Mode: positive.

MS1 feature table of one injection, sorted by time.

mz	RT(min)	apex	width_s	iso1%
110.019	6.50	1.5e1	4	-
130.009	6.51	1.7e1	7	-
154.995	6.52	1.7e1	11	-
102.093	6.53	1.3e1	9	-
112.017	6.60	2.8e1	6	-
159.961	6.60	1.6e1	4	-
315.229	6.62	5.4e1	3	-
567.300	6.62	4.9e1	3	-
549.294	6.63	6.6e1	4	-
792.222	6.63	2.4e1	4	-
111.982	6.64	2.4e1	17	-
703.283	6.65	5.3e1	8	-
704.269	6.66	2.2e1	6	-
639.322	6.66	5.3e1	3	-
495.299	6.66	2.2e1	4	-
478.273	6.66	1.6e1	4	-
186.957	6.67	4.1e1	8	-
130.964	6.70	5.8e1	9	-
158.001	6.73	3.0e1	5	-
110.014	6.73	1.9e1	7	-
141.962	6.78	4.6e1	6	-
110.018	6.78	1.9e1	16	-
112.011	6.87	2.5e1	6	-
115.963	6.87	1.6e1	8	-
154.992	6.88	1.9e1	5	-
128.951	6.89	5.6e1	17	-
110.014	6.89	2.0e1	6	-
111.978	6.89	1.5e1	4	-
130.966	6.93	6.1e1	27	-
186.954	6.95	4.3e1	14	-
112.015	6.95	3.9e1	16	-
158.000	6.96	3.3e1	13	-
114.968	6.96	1.4e1	8	-
111.984	6.97	1.8e1	8	-
128.952	6.98	5.1e1	7	-
491.138	6.99	2.0e1	5	-
273.183	6.99	1.8e1	4	-
115.963	7.00	1.7e1	3	-
557.153	7.01	6.7e1	5	-
158.003	7.01	2.4e1	3	-
869.248	7.01	2.1e1	3	-
111.980	7.02	1.9e1	9	-
154.993	7.04	1.5e1	8	-
102.010	7.04	1.4e1	5	-
329.067	7.04	2.4e1	5	-
169.975	7.04	1.4e1	3	-
130.006	7.06	1.6e1	9	-
509.135	7.08	2.0e1	3	-
330.068	7.09	6.2e1	6	-
715.055	7.09	5.2e1	2	-
429.996	7.09	3.6e1	3	-
330.073	7.09	4.1e1	5	-
645.274	7.11	3.8e1	4	-
157.999	7.11	2.5e1	8	-
139.983	7.11	2.1e1	6	-
360.272	7.15	7.2e1	5	-
706.360	7.15	5.0e1	4	-
265.215	7.15	3.5e1	5	-
475.320	7.15	2.6e1	4	-
707.374	7.15	2.4e1	4	-
223.133	7.15	2.1e1	4	-
680.419	7.16	7.3e1	3	-
692.344	7.16	6.7e1	3	57
133.099	7.16	6.5e1	4	-
360.269	7.16	5.9e1	5	-
135.115	7.16	5.5e1	5	-
301.064	7.16	5.0e1	4	-
719.344	7.16	4.5e1	3	-
267.062	7.16	4.3e1	4	-
171.103	7.16	4.0e1	5	-
107.084	7.16	3.2e1	4	-
1095.492	7.16	3.2e1	4	-
121.100	7.16	2.3e1	4	-
366.132	7.16	1.7e1	5	-
594.279	7.17	5.0e1	5	-
307.085	7.17	4.8e1	6	-
1062.531	7.17	2.0e1	3	-
145.099	7.17	1.5e1	4	-
478.277	7.19	2.3e1	5	-
160.114	7.19	1.5e1	6	-
640.330	7.20	3.3e1	3	-
495.291	7.20	3.1e1	6	-
720.395	7.21	1.8e1	3	-
130.008	7.22	1.9e1	15	-
100.506	7.22	1.5e1	3	-
158.003	7.24	2.5e1	3	-
171.987	7.24	1.9e1	3	-
143.038	7.24	1.4e1	4	-
112.015	7.26	3.8e1	20	-
115.965	7.27	2.1e1	14	-
459.261	7.29	1.8e1	5	-
102.011	7.29	1.7e1	6	-
111.982	7.30	2.3e1	9	-
110.017	7.31	2.8e1	19	-
128.951	7.35	5.8e1	16	-
141.962	7.38	4.7e1	5	-
226.178	7.40	2.7e1	2	-
111.987	7.40	2.6e1	8	-
331.078	7.42	2.0e1	7	-
433.107	7.42	1.3e1	4	-
127.036	7.42	2.0e1	3	-
159.963	7.42	1.4e1	2	-
158.000	7.43	3.1e1	6	-
154.993	7.44	1.7e1	6	-
111.981	7.45	2.4e1	3	-
145.930	7.47	1.4e1	3	-
141.958	7.48	5.4e1	23	-
112.957	7.48	1.7e1	6	-
158.002	7.48	2.8e1	7	-
128.948	7.49	4.1e1	3	-
186.954	7.50	4.0e1	10	-
171.998	7.52	1.5e1	4	-
323.087	7.53	5.2e1	4	-
279.088	7.53	2.2e1	4	-
139.982	7.53	1.3e1	7	-
283.064	7.54	3.7e1	4	-
115.968	7.54	2.2e1	10	-
156.967	7.55	1.3e1	4	-
612.277	7.56	6.7e1	3	-
613.297	7.56	4.6e1	2	-
111.980	7.56	2.0e1	5	-
337.192	7.57	1.3e1	4	-
367.146	7.58	3.7e1	6	-
597.279	7.58	2.7e1	5	-
1100.541	7.59	5.6e1	3	47
723.377	7.59	5.2e1	4	-
267.065	7.59	5.1e1	6	-
711.394	7.59	3.5e1	3	-
471.345	7.59	2.6e1	4	-
721.379	7.59	7.0e1	2	-
313.234	7.59	6.4e1	3	-
589.432	7.59	6.4e1	5	-
699.417	7.59	6.4e1	3	-
151.109	7.59	6.2e1	3	-
171.099	7.59	6.2e1	4	-
661.466	7.59	5.3e1	4	52
1047.620	7.59	5.0e1	4	-
389.156	7.59	4.6e1	5	-
355.228	7.59	4.4e1	3	-
736.371	7.59	1.5e1	2	-
608.448	7.60	4.3e1	4	-
389.163	7.60	3.7e1	5	-
687.431	7.60	3.0e1	4	-
481.308	7.60	2.3e1	5	-
819.316	7.60	1.4e1	4	-
167.141	7.61	7.2e1	4	-
259.204	7.61	6.0e1	4	-
1102.528	7.61	2.8e1	4	-
283.113	7.61	1.8e1	5	-
117.069	7.61	1.7e1	4	-
1096.527	7.61	1.5e1	4	-
401.201	7.61	1.3e1	4	-
426.166	7.62	3.4e1	3	-
165.123	7.63	3.8e1	4	-
165.128	7.64	3.5e1	4	-
100.507	7.65	1.7e1	11	-
111.981	7.67	1.4e1	4	-
599.309	7.69	4.7e1	3	-
601.310	7.70	2.5e1	5	-
119.085	7.70	7.0e1	4	12
137.130	7.70	6.1e1	3	-
133.099	7.70	6.1e1	4	-
135.115	7.70	6.0e1	4	-
750.289	7.70	5.1e1	4	-
237.143	7.70	3.8e1	5	-
761.271	7.70	2.4e1	3	-
111.078	7.70	1.3e1	4	-
119.082	7.71	6.8e1	5	12
480.232	7.71	5.8e1	3	-
105.068	7.71	3.3e1	4	-
121.100	7.71	3.3e1	4	-
273.078	7.72	5.7e1	4	-
310.093	7.72	3.3e1	4	-
107.083	7.72	1.9e1	4	-
123.084	7.72	1.6e1	5	-
109.099	7.72	1.4e1	4	-
157.997	7.75	3.3e1	4	-
115.963	7.75	1.8e1	7	-
112.958	7.76	1.5e1	11	-
100.504	7.77	1.7e1	10	-
111.516	7.79	1.5e1	5	-
186.959	7.80	3.8e1	4	-
112.015	7.82	3.3e1	10	-
110.016	7.83	2.4e1	7	-
130.967	7.84	5.8e1	8	-
115.963	7.85	2.0e1	8	-
552.309	7.87	1.7e1	4	-
139.986	7.88	1.7e1	8	-
158.001	7.89	3.0e1	11	-
241.887	7.90	1.5e1	5	-
111.981	7.91	2.7e1	5	-
679.254	7.92	3.0e1	4	-
130.007	7.92	1.8e1	13	-
257.226	7.92	6.8e1	4	-
602.349	7.92	4.5e1	3	48
682.258	7.92	3.9e1	4	-
680.249	7.92	3.3e1	4	45
130.011	7.92	1.5e1	4	-
505.265	7.93	4.5e1	3	-
283.237	7.94	5.4e1	5	-
607.298	7.95	5.9e1	6	34
1223.544	7.95	1.3e1	4	-
641.234	7.96	1.9e1	7	-
311.106	7.96	1.4e1	3	-
511.259	7.97	1.6e1	4	-
299.230	7.97	4.2e1	6	-
529.268	7.97	2.1e1	3	-
547.282	7.98	5.1e1	4	-
128.952	8.02	5.5e1	21	-
111.985	8.02	1.8e1	7	-
186.955	8.03	4.9e1	16	-
158.006	8.03	2.7e1	9	-
102.014	8.03	2.1e1	4	-
100.507	8.04	2.0e1	13	-
141.958	8.05	5.6e1	14	-
301.253	8.06	3.3e1	5	-
679.255	8.06	1.3e1	3	-
128.949	8.08	6.0e1	7	-
880.281	8.08	1.8e1	3	-
557.156	8.08	5.1e1	6	42
169.977	8.08	1.9e1	3	-
112.953	8.09	1.4e1	4	-
130.965	8.14	6.1e1	117	-
128.951	8.14	5.5e1	6	-
130.004	8.15	2.0e1	7	-
169.979	8.17	1.3e1	4	-
154.987	8.18	1.7e1	6	-
141.957	8.24	5.5e1	14	-
143.963	8.27	1.3e1	3	-
100.507	8.30	2.0e1	20	-
228.191	8.30	6.1e1	5	17
241.882	8.30	1.6e1	2	-
228.194	8.32	6.0e1	8	-
112.958	8.32	1.6e1	14	-
193.153	8.34	1.5e1	5	-
169.976	8.35	1.7e1	9	-
154.987	8.39	2.3e1	4	-
171.993	8.42	1.3e1	8	-
157.999	8.44	2.8e1	4	-
115.964	8.44	2.0e1	6	-
128.951	8.46	6.0e1	32	-
110.016	8.46	2.1e1	4	-
141.959	8.46	5.1e1	12	-
497.292	8.48	1.4e1	6	-
111.518	8.50	1.6e1	20	-
113.059	8.52	1.3e1	6	-
139.986	8.54	1.9e1	4	-
186.957	8.55	4.8e1	14	-
169.975	8.55	1.8e1	6	-
113.963	8.57	6.6e1	100	-
130.006	8.57	2.2e1	5	-
145.929	8.57	1.6e1	4	-
115.962	8.58	1.5e1	6	-
139.981	8.58	1.5e1	6	-
110.018	8.60	2.9e1	9	-
387.176	8.62	2.9e1	4	-
111.981	8.63	2.5e1	15	-
154.994	8.64	1.7e1	6	-
115.965	8.67	2.2e1	3	-
158.002	8.68	3.0e1	15	-
265.106	8.68	3.0e1	4	-
265.102	8.70	2.9e1	3	-
141.960	8.71	6.2e1	6	-
115.968	8.72	2.0e1	8	-
100.505	8.73	1.8e1	6	-
100.509	8.75	1.4e1	6	-
143.959	8.78	1.8e1	3	-
110.015	8.79	2.4e1	6	-
102.012	8.79	1.3e1	9	-
154.988	8.79	2.1e1	3	-
128.951	8.84	5.3e1	10	-
186.958	8.85	4.5e1	17	-
112.956	8.86	1.4e1	5	-
130.967	8.90	5.2e1	4	-
111.978	8.90	2.0e1	5	-
130.008	8.91	1.6e1	9	-
182.979	8.94	2.1e1	3	-
141.959	8.95	5.9e1	29	-
112.957	8.96	1.4e1	5	-
110.017	8.96	2.9e1	32	-
100.507	8.97	1.9e1	12	-
154.995	8.98	1.6e1	4	-
111.984	8.99	2.5e1	6	-
111.518	9.00	1.6e1	14	-
143.960	9.00	1.6e1	4	-
169.974	9.00	1.4e1	6	-
115.966	9.01	1.9e1	7	-
182.982	9.03	2.1e1	4	-
130.004	9.03	1.6e1	5	-
171.994	9.03	1.3e1	13	-
159.970	9.06	1.3e1	5	-
115.961	9.07	2.0e1	6	-
489.094	9.10	2.7e1	3	-
127.037	9.10	1.3e1	4	-
139.983	9.11	1.7e1	5	-
222.051	9.11	1.6e1	8	-
169.979	9.11	1.6e1	8	-
795.323	9.12	7.2e1	7	41
486.087	9.12	6.8e1	8	-
489.223	9.12	6.0e1	3	-
826.242	9.12	5.3e1	6	-
488.256	9.12	4.5e1	4	-
147.065	9.12	3.8e1	6	-
102.092	9.12	1.8e1	4	-
163.071	9.12	1.3e1	2	-
467.223	9.12	6.5e1	4	23
419.221	9.12	5.1e1	6	-
827.245	9.12	5.0e1	3	41
487.093	9.12	4.4e1	5	-
366.034	9.12	3.2e1	5	28
321.033	9.12	2.8e1	3	-
323.037	9.12	2.5e1	4	-
482.104	9.12	1.8e1	4	-
221.044	9.14	1.5e1	5	-
796.324	9.15	3.1e1	3	-
129.053	9.15	1.9e1	9	-
281.097	9.16	6.8e1	3	-
139.987	9.16	1.8e1	3	-
426.140	9.16	1.5e1	6	-
410.158	9.17	3.6e1	4	-
112.013	9.19	4.5e1	5	-
186.954	9.21	4.1e1	5	-
158.001	9.21	3.0e1	8	-
154.966	9.22	1.5e1	6	-
159.967	9.23	1.8e1	3	-
169.978	9.23	1.3e1	6	-
154.990	9.24	1.7e1	4	-
143.960	9.25	1.5e1	5	-
140.995	9.26	1.4e1	4	-
128.953	9.27	4.5e1	11	-
156.966	9.27	1.4e1	5	-
111.980	9.28	1.9e1	9	-
158.008	9.30	2.5e1	4	-
186.958	9.35	4.7e1	8	-
130.008	9.37	1.7e1	4	-
111.522	9.38	1.6e1	4	-
288.279	9.39	1.4e1	6	-
158.004	9.40	3.2e1	7	-
141.959	9.41	5.4e1	21	-
288.283	9.42	1.6e1	5	-
115.964	9.43	3.1e1	9	-
139.988	9.44	2.2e1	6	-
258.883	9.45	1.4e1	10	-
130.005	9.46	1.5e1	4	-
128.950	9.47	4.9e1	27	-
158.000	9.47	2.6e1	4	-
112.959	9.47	1.8e1	4	-
316.280	9.48	2.4e1	4	-
115.960	9.49	2.1e1	4	-
154.988	9.50	1.8e1	4	-
158.002	9.52	2.5e1	11	-
111.978	9.52	1.5e1	5	-
110.016	9.53	2.6e1	17	-
141.957	9.56	4.3e1	4	-
113.963	9.56	6.0e1	37	-
156.966	9.56	1.3e1	5	-
112.016	9.57	4.6e1	5	-
111.517	9.57	2.0e1	22	-
275.197	9.60	2.7e1	5	-
102.015	9.65	1.7e1	5	-
110.017	9.66	3.1e1	33	-
111.983	9.67	2.2e1	20	-
194.118	9.70	1.8e1	5	-
275.197	9.71	3.0e1	7	-
112.014	9.73	5.9e1	40	-
128.951	9.73	4.3e1	19	-
111.519	9.75	1.9e1	7	-
1179.363	9.75	1.5e1	7	-
139.983	9.76	2.8e1	5	-
158.002	9.77	2.6e1	5	-
186.958	9.78	4.1e1	8	-
953.291	9.78	1.7e1	3	-
154.995	9.78	1.3e1	3	-
169.976	9.79	1.7e1	5	-
102.011	9.82	1.4e1	4	-
139.989	9.84	2.3e1	4	-
130.964	9.87	3.6e1	4	-
184.085	9.89	2.2e1	6	-
186.955	9.91	4.2e1	8	-
130.966	9.92	3.5e1	2	-
141.959	9.96	4.9e1	19	-
130.965	9.96	3.8e1	4	-
182.982	9.96	1.8e1	4	-
139.988	9.99	2.4e1	16	-
128.950	10.01	4.8e1	12	-
387.193	10.01	2.6e1	4	-
112.516	10.01	1.4e1	14	-
113.962	10.04	6.0e1	5	-
461.268	10.04	2.1e1	4	-
143.957	10.05	1.8e1	4	-
154.989	10.05	1.8e1	4	-
130.008	10.05	1.6e1	5	-
117.960	10.06	1.4e1	3	-
460.261	10.07	5.6e1	10	-
130.966	10.09	4.0e1	10	-
182.971	10.09	2.1e1	4	-
169.978	10.09	1.7e1	13	-
112.954	10.09	1.5e1	4	-
318.294	10.11	4.2e1	6	-
171.993	10.11	1.4e1	5	-
